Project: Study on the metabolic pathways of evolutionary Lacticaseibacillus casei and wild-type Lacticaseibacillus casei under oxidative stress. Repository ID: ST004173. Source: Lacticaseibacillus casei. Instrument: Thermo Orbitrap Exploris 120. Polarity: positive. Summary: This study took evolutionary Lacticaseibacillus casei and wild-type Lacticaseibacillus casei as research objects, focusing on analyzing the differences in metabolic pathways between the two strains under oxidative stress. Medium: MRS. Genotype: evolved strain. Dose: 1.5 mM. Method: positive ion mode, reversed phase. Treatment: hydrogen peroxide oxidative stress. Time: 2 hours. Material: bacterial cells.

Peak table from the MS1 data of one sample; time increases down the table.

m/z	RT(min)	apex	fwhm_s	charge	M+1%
762.3491	3.44	4.5e6	2	1	42
229.0970	3.44	4.4e6	2	-	-
403.2549	3.44	3.9e6	2	-	-
635.2850	3.44	3.3e6	2	1	41
185.1284	3.44	2.3e6	2	-	-
318.1464	3.44	2.3e6	2	2	36
700.3530	3.44	2.2e6	3	-	-
425.1914	3.44	2.0e6	2	-	-
532.2969	3.45	4.5e6	4	1	27
431.2500	3.45	3.1e6	4	-	-
653.0227	3.45	2.7e6	2	3	76
723.4046	3.45	2.7e6	2	-	-
802.9066	3.45	2.3e6	3	2	94
402.2332	3.45	5.3e6	2	1	14
723.8891	3.45	3.1e6	2	-	-
478.2493	3.45	2.4e6	3	2	85
272.1855	3.45	2.4e6	2	-	-
606.3169	3.45	2.3e6	2	2	54
113.0960	3.45	6.3e6	2	-	-
821.4518	3.45	4.7e6	2	1	44
344.1340	3.45	4.7e6	3	1	17
731.8518	3.45	4.1e6	3	2	85
413.7266	3.45	3.5e6	3	2	50
72.4892	3.45	3.1e6	1	-	-
211.1440	3.45	2.8e6	2	-	-
391.1975	3.45	2.5e6	2	-	-
381.2115	3.45	2.2e6	2	-	-
180.1018	3.46	5.4e6	2	-	-
411.2298	3.46	2.8e6	2	2	45
231.1127	3.46	2.1e6	2	-	-
492.3017	3.46	9.9e6	4	1	20
651.8019	3.46	7.3e6	2	2	77
456.2815	3.46	5.6e6	4	1	27
482.2972	3.46	4.9e6	2	1	26
649.8044	3.46	4.9e6	3	2	75
326.1234	3.46	4.8e6	3	1	13
543.3139	3.46	4.8e6	4	1	32
72.4895	3.46	4.2e6	1	-	-
440.2502	3.46	3.9e6	2	-	-
352.1866	3.46	2.7e6	5	-	-
329.1494	3.46	2.2e6	2	-	-
213.1596	3.46	2.2e6	2	-	-
520.3327	3.46	2.1e6	3	-	-
418.2644	3.47	6.5e6	2	1	17
767.3703	3.47	4.7e6	2	2	90
304.1655	3.47	4.6e6	2	1	15
772.4207	3.47	3.1e6	3	1	50
520.2770	3.47	2.8e6	3	1	48
378.7160	3.47	2.4e6	2	2	44
429.2706	3.47	2.4e6	4	-	-
956.9723	3.47	2.1e6	2	-	-
756.4260	3.47	2.1e6	2	1	43
439.2547	3.47	2.1e6	4	-	-
392.2179	3.47	2.0e6	3	-	-
824.9019	3.47	8.1e6	2	2	89
749.3708	3.47	3.8e6	2	2	72
300.1553	3.47	3.3e6	2	-	-
553.7958	3.47	3.3e6	2	2	58
320.1241	3.47	3.3e6	2	-	-
252.1523	3.47	3.1e6	2	2	24
274.1760	3.47	2.8e6	3	-	-
587.2817	3.47	2.2e6	2	-	-
571.3086	3.48	1.2e7	2	1	28
513.3030	3.48	1.0e7	2	1	27
527.3186	3.48	5.0e6	2	1	27
748.3625	3.48	2.8e6	2	-	-
245.1858	3.48	1.0e7	2	1	14
693.3585	3.48	2.1e6	2	1	42
360.1918	3.49	4.3e6	3	1	27
408.2492	3.49	2.9e6	2	-	-
453.2096	3.49	2.8e6	2	-	-
264.1130	3.49	2.5e6	2	-	-
774.3942	3.49	1.1e7	2	2	84
525.2852	3.49	1.1e7	3	2	51
636.2701	3.49	5.4e6	4	1	35
386.2747	3.49	5.0e6	2	1	17
582.8220	3.49	4.0e6	4	2	47
332.1950	3.49	3.1e6	3	2	36
350.2067	3.49	3.0e6	2	-	-
495.8019	3.49	2.7e6	2	-	-
535.7954	3.49	2.4e6	3	2	54
366.2021	3.49	2.2e6	4	-	-
748.8647	3.49	2.0e6	2	-	-
341.2169	3.50	8.6e6	2	1	13
461.2865	3.50	8.2e6	4	-	-
116.0706	3.50	5.9e6	3	-	-
468.2451	3.50	3.9e6	2	1	26
284.1857	3.50	2.2e6	2	-	-
502.2859	3.50	2.0e6	3	-	-
723.3307	3.50	4.5e6	3	1	38
369.7052	3.50	3.8e6	3	2	31
169.0760	3.50	2.5e6	2	-	-
423.7262	3.50	2.4e6	3	2	43
491.2866	3.50	2.0e6	2	-	-
185.1284	3.50	2.0e6	2	-	-
536.3275	3.51	8.1e6	4	1	25
537.8125	3.51	3.3e6	2	2	62
537.2306	3.51	2.3e6	2	1	35
446.2592	3.51	4.4e6	2	1	21
483.2808	3.51	2.2e6	2	-	-
397.2081	3.52	1.3e7	2	1	21
330.2387	3.52	1.1e7	3	1	17
322.1761	3.52	8.3e6	2	1	20
372.1765	3.52	6.6e6	2	1	15
302.1499	3.52	5.6e6	4	-	-
470.2967	3.52	2.4e6	3	-	-
324.1973	3.52	2.1e6	3	2	52
632.3139	3.52	1.4e7	2	1	30
442.2648	3.52	6.9e6	2	1	17
462.2906	3.52	6.7e6	2	1	22
860.4154	3.52	4.6e6	3	1	47
676.3299	3.52	4.1e6	2	1	30
339.2025	3.52	3.8e6	3	2	31
430.7110	3.52	3.1e6	2	2	60
336.1918	3.52	2.9e6	2	-	-
484.3130	3.52	2.6e6	2	1	38
302.1824	3.52	2.4e6	3	-	-
328.1865	3.52	2.1e6	2	-	-
568.8371	3.52	2.0e6	2	2	79
100.0756	3.52	1.3e7	5	-	-
894.4681	3.52	1.3e7	2	2	97
425.2390	3.52	3.4e6	2	1	26
489.2720	3.52	2.2e6	2	-	-
553.3341	3.52	2.1e6	3	1	37
517.8152	3.52	2.0e6	1	-	-
387.2606	3.52	2.0e6	3	-	-
411.2599	3.52	2.0e6	3	-	-
764.4302	3.53	1.4e7	2	1	44
359.2289	3.53	6.4e6	5	-	-
620.3487	3.53	4.2e6	4	-	-
382.7187	3.53	2.8e6	2	2	51
635.3401	3.53	1.2e7	4	1	35
497.2360	3.53	4.0e6	2	-	-
380.1814	3.53	2.2e6	3	-	-
332.2179	3.54	1.4e7	3	1	18
360.2128	3.54	9.4e6	4	1	19
342.2386	3.54	6.2e6	2	1	18
417.2131	3.54	4.7e6	3	-	-
553.2985	3.54	4.4e6	2	-	-
261.6572	3.54	3.9e6	2	2	28
550.2509	3.54	2.7e6	2	1	30
394.1974	3.54	2.7e6	3	-	-
332.8714	3.54	2.2e6	2	3	77
638.8305	3.54	9.7e6	2	2	81
330.1735	3.54	9.1e6	2	2	43
628.3664	3.54	7.2e6	2	1	28
373.2445	3.54	4.2e6	5	-	-
633.8200	3.54	4.1e6	2	2	82
377.2288	3.54	2.6e6	2	2	34
659.3399	3.55	9.2e6	3	1	38
591.3146	3.55	2.1e6	3	3	96
368.1605	3.55	2.0e6	2	-	-
580.3537	3.55	6.7e6	3	1	28
346.2335	3.55	5.9e6	5	1	25
698.3593	3.55	4.9e6	2	2	68
581.2565	3.55	2.6e6	2	-	-
545.7978	3.55	2.4e6	2	-	-
491.2499	3.56	1.5e7	3	1	30
279.1702	3.56	7.9e6	2	-	-
430.3008	3.56	6.3e6	2	1	24
485.2602	3.56	4.3e6	1	-	-
344.2544	3.56	4.1e6	2	1	16
407.2256	3.56	2.7e6	3	1	30
209.1283	3.56	2.6e6	4	-	-
386.2474	3.56	2.5e6	3	-	-
219.1127	3.56	7.0e6	2	-	-
490.2863	3.56	3.1e6	2	-	-
411.1970	3.56	2.5e6	4	-	-
552.3229	3.56	2.1e6	2	-	-
433.2444	3.57	1.5e7	2	1	24
768.3888	3.57	1.1e7	2	2	74
664.3750	3.57	3.8e6	4	1	31
277.1546	3.57	2.9e6	2	-	-
475.2396	3.57	2.9e6	2	-	-
160.0967	3.57	2.9e6	2	-	-
821.3866	3.57	2.5e6	2	1	47
294.6788	3.57	2.0e6	3	2	37
374.2285	3.57	1.3e7	3	1	19
486.2908	3.57	9.4e6	3	1	27
469.2642	3.57	5.7e6	3	1	28
506.3170	3.57	4.6e6	2	1	24
114.0913	3.57	2.2e6	2	-	-
437.2387	3.57	2.1e6	2	-	-
231.1702	3.58	7.3e6	2	1	15
541.2620	3.58	4.1e6	2	1	33
393.2123	3.58	3.3e6	3	1	24
592.7824	3.58	2.9e6	2	2	65
776.3460	3.58	2.5e6	3	1	58
440.2502	3.58	2.2e6	2	-	-
773.9155	3.58	5.3e6	3	2	69
686.3998	3.58	2.3e6	2	-	-
325.6790	3.58	2.0e6	1	-	-
669.8486	3.59	1.1e7	2	2	77
482.2974	3.59	3.6e6	2	-	-
527.3194	3.59	2.1e6	2	1	31
391.2247	3.59	2.0e6	4	2	33
183.0916	3.59	7.3e6	2	1	15
419.2283	3.59	4.4e6	2	-	-
624.3799	3.59	4.3e6	4	1	35
773.3833	3.59	2.4e6	4	-	-
